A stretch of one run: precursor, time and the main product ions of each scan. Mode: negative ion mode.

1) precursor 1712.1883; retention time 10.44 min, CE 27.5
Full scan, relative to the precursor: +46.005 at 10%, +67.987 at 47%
**++++ (above 50% of base peak)** 283.265,327.233,818.572
**+++ (15-50%)** 283.239,422.321,458.482,508.340,679.696,819.573,923.904

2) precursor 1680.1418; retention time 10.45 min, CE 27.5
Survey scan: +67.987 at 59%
**++++ (above 50% of base peak)** 163.166,169.970,331.608,362.128,497.150,702.061,776.570,1048.426,1246.552,1356.269

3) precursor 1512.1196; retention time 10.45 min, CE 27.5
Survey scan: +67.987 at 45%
**++++ (above 50% of base peak)** 255.233
**+++ (15-50%)** 718.543
**++ (4-15%)** 118.801,130.525,177.798,511.345,860.111,1068.716,1275.710,1468.684

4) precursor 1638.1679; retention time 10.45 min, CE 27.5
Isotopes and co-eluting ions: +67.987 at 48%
**++++ (above 50% of base peak)** 281.248,327.233
**+++ (15-50%)** 255.233,283.265,336.148,369.123,379.669,744.555,803.436,818.573

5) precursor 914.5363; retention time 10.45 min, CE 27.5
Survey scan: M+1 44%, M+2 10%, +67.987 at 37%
**++++ (above 50% of base peak)** 112.987
**+++ (15-50%)** 91.978
**++ (4-15%)** 91.972,108.124,155.976,261.061,312.878,336.655,432.919,698.203

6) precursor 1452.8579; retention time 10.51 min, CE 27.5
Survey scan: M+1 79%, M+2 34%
**++++ (above 50% of base peak)** 306.084
**+++ (15-50%)** 158.047,198.798,224.094,714.131,921.079,998.982,1145.767,1188.233,1343.928

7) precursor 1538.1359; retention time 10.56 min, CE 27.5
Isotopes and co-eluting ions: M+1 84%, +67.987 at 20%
**++++ (above 50% of base peak)** 255.233,281.248
**+++ (15-50%)** 718.538,744.556
**++ (4-15%)** 168.044,480.310,716.576,1465.546,1477.233
**+ (below 4%)** 1114.099

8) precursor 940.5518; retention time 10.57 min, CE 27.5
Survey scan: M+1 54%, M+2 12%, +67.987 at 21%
**++++ (above 50% of base peak)** 112.987
**+++ (15-50%)** 91.972,91.979
**++ (4-15%)** 217.891,301.836,452.145

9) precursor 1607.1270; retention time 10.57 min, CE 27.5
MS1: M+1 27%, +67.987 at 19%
**++++ (above 50% of base peak)** 112.987,977.990
**+++ (15-50%)** 162.516,234.426,247.035,300.044,336.782,831.068,1190.561,1253.454

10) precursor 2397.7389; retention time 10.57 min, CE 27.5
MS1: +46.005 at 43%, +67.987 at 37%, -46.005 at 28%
**++++ (above 50% of base peak)** 281.249,744.556
**+++ (15-50%)** 255.232,291.978,317.828,448.231,571.052,639.039,648.770,2388.553

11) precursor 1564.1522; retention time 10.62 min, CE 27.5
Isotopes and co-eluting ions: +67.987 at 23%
**++++ (above 50% of base peak)** 281.249
**+++ (15-50%)** 255.233,744.556
**++ (4-15%)** 480.310
**+ (below 4%)** 168.044,224.070,506.325

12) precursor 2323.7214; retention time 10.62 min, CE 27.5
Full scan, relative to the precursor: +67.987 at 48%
**++++ (above 50% of base peak)** 281.249
**+++ (15-50%)** 255.233,744.557
**++ (4-15%)** 282.251,480.312,745.555
**+ (below 4%)** 168.044,256.235,2042.503,2101.923

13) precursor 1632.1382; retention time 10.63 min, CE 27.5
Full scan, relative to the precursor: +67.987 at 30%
**++++ (above 50% of base peak)** 112.987
**+++ (15-50%)** 281.249,744.552
**++ (4-15%)** 195.814,255.233,265.796,317.098,583.767,1409.366,1514.251

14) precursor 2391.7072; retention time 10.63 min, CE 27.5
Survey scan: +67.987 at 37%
**++++ (above 50% of base peak)** 281.249
**+++ (15-50%)** 255.233,744.559,745.555,1145.550,1589.289
**++ (4-15%)** 192.068,233.237,247.053,708.052

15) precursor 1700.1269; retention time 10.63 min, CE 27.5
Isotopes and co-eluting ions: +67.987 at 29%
**++++ (above 50% of base peak)** 132.956,145.332,180.974,634.142,699.303,756.172,771.099

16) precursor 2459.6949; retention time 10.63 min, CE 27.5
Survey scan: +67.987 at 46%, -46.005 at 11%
**++++ (above 50% of base peak)** 191.830,193.313,201.755,213.287,218.913,247.677,281.250,296.342,1651.256
**+++ (15-50%)** 179.157

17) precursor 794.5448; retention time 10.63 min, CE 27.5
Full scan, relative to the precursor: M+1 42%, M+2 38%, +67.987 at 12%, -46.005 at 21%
**++++ (above 50% of base peak)** 281.249
**+++ (15-50%)** 255.233
**++ (4-15%)** 91.973,91.979,283.265,303.232,744.562
**+ (below 4%)** 122.842,314.115,485.540

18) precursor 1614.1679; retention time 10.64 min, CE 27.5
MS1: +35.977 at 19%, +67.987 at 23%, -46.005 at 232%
**++++ (above 50% of base peak)** 281.250,303.234
**+++ (15-50%)** 202.445,233.259,255.371,458.593,973.627,1004.089,1119.177,1263.692

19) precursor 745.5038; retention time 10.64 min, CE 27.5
**++++ (above 50% of base peak)** 281.249,282.252
**+++ (15-50%)** 255.233,256.237
**++ (4-15%)** 168.044,224.070
**+ (below 4%)** 78.959,91.976,480.311,481.314

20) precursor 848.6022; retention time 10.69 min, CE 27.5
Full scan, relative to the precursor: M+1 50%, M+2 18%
**++++ (above 50% of base peak)** 89.025
**+++ (15-50%)** 91.974,281.249
**++ (4-15%)** 255.233,349.357,403.332,437.113,760.734,771.551,781.467

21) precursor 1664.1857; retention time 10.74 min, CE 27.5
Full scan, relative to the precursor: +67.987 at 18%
**++++ (above 50% of base peak)** 303.233
**+++ (15-50%)** 283.265,304.237,794.572,795.575
**++ (4-15%)** 259.243,284.268,508.342
**+ (below 4%)** 224.070,509.348

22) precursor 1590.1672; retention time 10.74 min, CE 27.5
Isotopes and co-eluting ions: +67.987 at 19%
**++++ (above 50% of base peak)** 281.249
**+++ (15-50%)** 255.233,770.570
**++ (4-15%)** 279.233,281.279,561.985,744.558,1509.599
**+ (below 4%)** 158.677,403.483

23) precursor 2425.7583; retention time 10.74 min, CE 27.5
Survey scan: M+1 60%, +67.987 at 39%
**++++ (above 50% of base peak)** 281.249,303.234
**+++ (15-50%)** 255.233,283.265,304.237,744.559,794.571,795.577
**++ (4-15%)** 282.251,745.558

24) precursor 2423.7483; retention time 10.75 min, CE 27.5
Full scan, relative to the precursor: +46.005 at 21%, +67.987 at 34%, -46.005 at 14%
**++++ (above 50% of base peak)** 281.249,303.233,794.573
**+++ (15-50%)** 255.234,283.264,744.555
**++ (4-15%)** 294.103,499.061,824.851,1621.441

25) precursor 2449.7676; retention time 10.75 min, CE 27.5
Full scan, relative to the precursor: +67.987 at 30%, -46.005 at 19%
**++++ (above 50% of base peak)** 281.248,303.233
**+++ (15-50%)** 283.265,508.343,770.575,794.575,795.578
**++ (4-15%)** 279.234,304.237,1078.186

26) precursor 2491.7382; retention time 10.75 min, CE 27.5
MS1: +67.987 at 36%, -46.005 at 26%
**++++ (above 50% of base peak)** 230.218,303.232,384.372,406.366,414.656,1382.740,1552.262,1695.799
**+++ (15-50%)** 177.223

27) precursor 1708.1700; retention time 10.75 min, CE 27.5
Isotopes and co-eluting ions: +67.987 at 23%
**++++ (above 50% of base peak)** 189.128,205.160,207.188,215.655,225.572,233.591,239.005,688.452,1381.422
**+++ (15-50%)** 177.499

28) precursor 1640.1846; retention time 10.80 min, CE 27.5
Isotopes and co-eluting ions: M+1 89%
**++++ (above 50% of base peak)** 281.249,303.233
**+++ (15-50%)** 279.233,283.264,770.569,794.572
**++ (4-15%)** 224.071,255.235,307.265,508.343

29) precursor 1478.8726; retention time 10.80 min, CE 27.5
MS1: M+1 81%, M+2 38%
**++++ (above 50% of base peak)** 306.083,1478.863
**+++ (15-50%)** 1171.793
**++ (4-15%)** 113.026,116.037,158.047,218.068,376.100,503.245,728.088

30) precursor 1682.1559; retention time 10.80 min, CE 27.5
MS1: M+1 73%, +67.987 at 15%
**++++ (above 50% of base peak)** 231.574,252.283,283.264,303.236,664.239,1063.396,1111.351,1470.817,1615.138
**+++ (15-50%)** 185.022

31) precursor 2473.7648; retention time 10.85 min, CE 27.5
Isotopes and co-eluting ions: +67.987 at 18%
**++++ (above 50% of base peak)** 303.233
**+++ (15-50%)** 283.264,794.571
**++ (4-15%)** 259.244,304.236,508.341,795.574
**+ (below 4%)** 224.070,284.267,490.329

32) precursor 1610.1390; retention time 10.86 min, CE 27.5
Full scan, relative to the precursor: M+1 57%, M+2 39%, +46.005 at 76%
**++++ (above 50% of base peak)** 279.233
**+++ (15-50%)** 283.266,369.730,800.547,944.721
**++ (4-15%)** 126.562,162.011,252.901,256.313,338.792

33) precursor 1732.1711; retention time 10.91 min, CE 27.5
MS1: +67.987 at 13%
**++++ (above 50% of base peak)** 303.233
**+++ (15-50%)** 283.265,773.873,794.572,1467.840
**++ (4-15%)** 249.932,304.239,397.101,453.143,795.569

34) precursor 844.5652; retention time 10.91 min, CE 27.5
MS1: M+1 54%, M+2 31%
**++++ (above 50% of base peak)** 303.233
**+++ (15-50%)** 283.265
**++ (4-15%)** 91.973,91.979,168.045,259.243,281.250,794.569,817.772
**+ (below 4%)** 348.029

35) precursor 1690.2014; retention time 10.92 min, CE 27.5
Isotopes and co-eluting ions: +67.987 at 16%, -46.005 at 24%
**++++ (above 50% of base peak)** 303.233
**+++ (15-50%)** 283.265,1120.347
**++ (4-15%)** 144.527,153.126,154.156,183.800,203.939,206.010,355.268

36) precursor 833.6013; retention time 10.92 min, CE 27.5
**++++ (above 50% of base peak)** 91.976,282.252,327.233,328.237
**+++ (15-50%)** 281.247,283.245,284.248,309.271,574.112,772.347

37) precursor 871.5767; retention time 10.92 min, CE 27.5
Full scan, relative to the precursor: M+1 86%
**++++ (above 50% of base peak)** 61.988
**+++ (15-50%)** 91.977,303.234,405.278
**++ (4-15%)** 132.115,193.888,304.237,607.002,871.575

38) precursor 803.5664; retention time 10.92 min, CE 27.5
**++++ (above 50% of base peak)** 91.975,279.234,280.237
**+++ (15-50%)** 193.952,199.920,255.236,276.789,288.953,400.755,743.596

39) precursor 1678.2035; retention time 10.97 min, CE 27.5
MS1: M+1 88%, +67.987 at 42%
**++++ (above 50% of base peak)** 283.264,303.233,794.565
**+++ (15-50%)** 200.220,209.080,218.475,325.682,430.722,570.885,1038.810

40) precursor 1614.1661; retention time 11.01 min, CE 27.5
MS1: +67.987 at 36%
**++++ (above 50% of base peak)** 281.249,303.233
**+++ (15-50%)** 227.424,298.384,303.734,525.443,614.765,794.566,854.253,1270.403

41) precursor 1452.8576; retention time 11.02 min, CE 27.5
**++++ (above 50% of base peak)** 306.082,1452.863
**+++ (15-50%)** 158.047,247.159,826.716,839.868,1030.117,1145.142,1145.777,1290.808

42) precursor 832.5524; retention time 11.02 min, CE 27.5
**++++ (above 50% of base peak)** 279.233,280.237
**+++ (15-50%)** 281.240,283.265,284.268
**++ (4-15%)** 91.975,168.044,285.270,509.346,772.577

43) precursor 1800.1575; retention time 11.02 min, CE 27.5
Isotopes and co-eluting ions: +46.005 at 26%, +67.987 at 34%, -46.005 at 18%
**++++ (above 50% of base peak)** 225.091,246.616,417.069,618.409,1063.987,1685.143
**+++ (15-50%)** 139.513

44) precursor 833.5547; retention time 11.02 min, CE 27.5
**++++ (above 50% of base peak)** 279.233,280.236,281.239
**+++ (15-50%)** 282.242,283.265,284.268,285.271
**++ (4-15%)** 91.975,286.273,773.581

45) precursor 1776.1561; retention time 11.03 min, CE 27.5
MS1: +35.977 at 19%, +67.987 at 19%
**++++ (above 50% of base peak)** 153.265,179.882,214.174,262.044,283.874,283.907,547.866

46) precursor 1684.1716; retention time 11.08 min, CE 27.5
**++++ (above 50% of base peak)** 279.233
**+++ (15-50%)** 280.237,283.264,770.571,771.575
**++ (4-15%)** 181.868,185.647,259.474,399.574,626.431

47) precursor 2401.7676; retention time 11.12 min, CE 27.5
**++++ (above 50% of base peak)** 279.233
**+++ (15-50%)** 283.264,770.571
**++ (4-15%)** 280.236,508.341,771.575
**+ (below 4%)** 168.044,224.070,284.267,490.332

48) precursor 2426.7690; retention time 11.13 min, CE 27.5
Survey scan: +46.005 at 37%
**++++ (above 50% of base peak)** 279.233,283.264
**+++ (15-50%)** 303.233,770.572,793.624,794.568
**++ (4-15%)** 279.262,280.238,508.339,771.572

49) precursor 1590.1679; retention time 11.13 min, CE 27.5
**++++ (above 50% of base peak)** 279.233,281.249,770.572
**+++ (15-50%)** 255.230,283.264,565.100,574.526,654.247,744.541,1326.448

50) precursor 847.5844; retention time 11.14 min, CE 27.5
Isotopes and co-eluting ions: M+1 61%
**++++ (above 50% of base peak)** 61.988
**+++ (15-50%)** 91.977,279.233,280.235,281.239
**++ (4-15%)** 107.027,283.262,310.023,355.930,599.922

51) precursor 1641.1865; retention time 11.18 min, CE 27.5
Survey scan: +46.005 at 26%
**++++ (above 50% of base peak)** 279.233,283.264,303.233
**+++ (15-50%)** 280.235,284.268,304.235,770.571,771.568
**++ (4-15%)** 508.340,794.587

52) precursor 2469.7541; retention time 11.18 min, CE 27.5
**++++ (above 50% of base peak)** 279.233
**+++ (15-50%)** 283.266,770.574,1571.681,2383.670
**++ (4-15%)** 259.011,327.053,421.832,1209.157,1512.445

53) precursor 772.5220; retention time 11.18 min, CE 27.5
**++++ (above 50% of base peak)** 279.233,280.236
**+++ (15-50%)** 281.240,283.264,284.268,285.270
**++ (4-15%)** 168.044
**+ (below 4%)** 91.977,509.343,510.349

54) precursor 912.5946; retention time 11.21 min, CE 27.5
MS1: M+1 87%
**++++ (above 50% of base peak)** 127.003
**+++ (15-50%)** 91.973,91.979,227.848,236.201,291.344,633.171

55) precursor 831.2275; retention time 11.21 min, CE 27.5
**++++ (above 50% of base peak)** 279.233
**+++ (15-50%)** 280.236,283.264
**++ (4-15%)** 284.267
**+ (below 4%)** 91.976,168.044,224.070,508.342,770.570,771.575

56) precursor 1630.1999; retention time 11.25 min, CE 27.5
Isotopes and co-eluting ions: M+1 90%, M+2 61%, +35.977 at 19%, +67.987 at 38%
**++++ (above 50% of base peak)** 279.233
**+++ (15-50%)** 258.300,280.238,283.265,496.838,770.572,771.577,789.297
**++ (4-15%)** 330.763,599.154

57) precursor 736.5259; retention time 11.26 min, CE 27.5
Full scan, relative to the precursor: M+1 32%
**++++ (above 50% of base peak)** 303.232
**+++ (15-50%)** 91.978,511.454,573.244
**++ (4-15%)** 206.984,245.306,589.041

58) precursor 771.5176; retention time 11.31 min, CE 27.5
**++++ (above 50% of base peak)** 279.233,280.236
**+++ (15-50%)** 283.264,284.268
**++ (4-15%)** 168.044
**+ (below 4%)** 78.959,91.976,224.070,508.342,509.343

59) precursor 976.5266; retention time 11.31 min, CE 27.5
**++++ (above 50% of base peak)** 91.975
**+++ (15-50%)** 146.940,406.239,532.800
**++ (4-15%)** 71.052

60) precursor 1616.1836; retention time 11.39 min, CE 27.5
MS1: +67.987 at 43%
**++++ (above 50% of base peak)** 279.233
**+++ (15-50%)** 283.264,770.571
**++ (4-15%)** 508.341
**+ (below 4%)** 168.044,224.069,283.233,490.330,504.314,1249.372

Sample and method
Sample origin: Mus musculus
Mass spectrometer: Thermo Q Exactive Orbitrap
Sample: medium: high-fat diet; treatment: vehicle; material: blood plasma; diet: HFD; sample source: Plasma; chromatography: Reversed phase; Thermo Acclaim C30 (150 x 2.1mm,3um)
Title: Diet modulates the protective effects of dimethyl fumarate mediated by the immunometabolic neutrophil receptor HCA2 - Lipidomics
